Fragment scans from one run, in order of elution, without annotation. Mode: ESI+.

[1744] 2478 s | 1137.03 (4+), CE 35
strong (>30%): 1002.30 1084.54 1113.55 1114.28 1352.85 1426.28 1439.50 1445.06 1445.71 1669.68 1670.32
medium (5-30%): 1001.55 1108.80 1118.53 1218.30 1242.67 1260.45 1266.48 1318.88 1319.84 1407.25 1670.98

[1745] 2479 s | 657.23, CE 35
strong (>30%): 203.99 366.17 638.46 639.40
medium (5-30%): 274.08 291.99 521.06 542.83 553.39 563.13 576.48 610.73 620.91 626.83 629.18 635.87 637.35 647.65 649.02
weak (<5%): 497.11 611.55 640.52

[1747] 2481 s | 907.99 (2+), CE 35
strong (>30%): 1037.71 1038.68
medium (5-30%): 560.17 647.40 699.45 742.37 760.41 761.45 778.42 1150.77 1237.71 1324.78 1325.86
weak (<5%): 629.26 673.39

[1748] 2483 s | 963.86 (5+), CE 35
strong (>30%): 1204.30
medium (5-30%): 746.83 903.40 1147.72 1152.17 1203.57 1308.87
weak (<5%): 1172.26 1270.94

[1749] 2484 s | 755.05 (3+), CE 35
strong (>30%): 975.74 1040.39
medium (5-30%): 650.83 693.89 736.35 737.13 1031.30
weak (<5%): 730.71 859.57

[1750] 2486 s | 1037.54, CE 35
strong (>30%): 699.54 810.64 891.69 1019.54 1020.63
medium (5-30%): 424.36 508.31 571.40 614.30 664.41 711.31 716.41 728.63 809.50 827.52 856.44 873.70 874.63 891.08 909.63 950.56 1002.70

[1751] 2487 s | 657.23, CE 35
strong (>30%): 204.12 366.14 639.29
medium (5-30%): 274.09 292.11 520.98 535.17 543.11 562.89 584.63 593.36 595.37 597.61 611.74 613.54 620.85 625.84 626.92 628.57 636.00 638.48 645.16

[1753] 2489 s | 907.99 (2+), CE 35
strong (>30%): 1037.72
medium (5-30%): 647.31 673.27 699.47 742.40 760.42 761.43 778.52 1038.67 1150.77 1237.81 1324.72
weak (<5%): 560.28 665.39 1325.73

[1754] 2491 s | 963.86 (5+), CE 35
strong (>30%): 1204.13
medium (5-30%): 746.58 903.33 911.03 1076.50 1147.69 1152.02 1203.49 1308.84
weak (<5%): 653.55 941.60 1082.86

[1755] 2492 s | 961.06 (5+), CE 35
strong (>30%): 1148.46 1204.10
medium (5-30%): 746.67 903.41 911.37 928.50 937.98 941.69 943.66 1079.35 1144.20 1168.79 1176.74 1198.78 1236.95 1304.03
weak (<5%): 653.60 942.89 1032.93 1139.53 1199.48 1205.23

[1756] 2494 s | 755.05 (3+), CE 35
strong (>30%): 975.66 976.27 1031.47 1040.46
medium (5-30%): 617.44 651.00 693.98 731.33 737.27
weak (<5%): 736.42 824.30 870.04

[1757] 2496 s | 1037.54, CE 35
strong (>30%): 571.39 699.46 810.45 891.61 1019.69 1020.65
medium (5-30%): 339.17 553.31 554.46 642.36 664.32 711.44 716.33 728.45 809.58 827.45 856.36 873.56 874.52 909.67 950.64 1018.66

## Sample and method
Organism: Homo sapiens
MS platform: Thermo LTQ XL
Sample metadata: treatment: exercise on treadmill; method: gel loaded with 2ug_Protein; material: sweat; fraction: gel slice I; chromatography: Reversed phase; Easy-Spray PepMap 50µm x 150µm, 100Å, 2µm
Project: The in-gel proteomic characterization of exercise-induced sweat - (part III)
